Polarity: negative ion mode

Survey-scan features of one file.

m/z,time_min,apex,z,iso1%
100.940,2.93,3.0e0,-,-
569.179,2.94,2.5e1,-,-
159.895,2.94,4.1e0,-,-
512.942,2.96,5.1e0,-,-
456.986,2.97,3.8e1,-,-
773.126,2.98,1.9e1,-,-
306.078,2.98,1.5e1,-,-
152.897,2.99,1.5e1,-,-
117.938,2.99,9.1e0,-,-
132.869,2.99,8.1e0,-,-
145.047,2.99,3.0e0,-,-
247.962,2.99,1.5e1,-,-
260.000,2.99,1.4e1,-,-
115.919,2.99,6.1e0,-,-
374.042,3.00,6.0e0,-,-
102.948,3.03,2.2e1,-,-
134.985,3.03,1.4e1,-,-
183.016,3.04,2.3e1,-,-
178.975,3.04,1.0e1,-,-
121.027,3.04,6.1e0,-,-
174.873,3.04,4.5e0,-,-
176.851,3.06,3.0e0,-,-
102.951,3.07,1.8e1,-,-
479.079,3.07,5.1e0,-,-
162.982,3.08,1.2e1,-,-
103.919,3.09,1.6e1,-,-
129.934,3.09,3.0e0,-,-
553.108,3.10,2.4e1,-,-
472.959,3.12,3.6e1,-,-
474.961,3.12,1.1e1,-,-
152.895,3.13,1.4e1,-,-
160.891,3.14,5.1e0,-,-
112.989,3.14,4.1e0,-,-
460.026,3.15,4.1e0,-,-
229.015,3.18,7.1e0,-,-
134.989,3.20,8.3e0,-,-
371.098,3.21,1.3e1,-,-
498.136,3.21,7.1e0,-,-
109.028,3.21,5.1e0,-,-
399.193,3.22,3.4e0,-,-
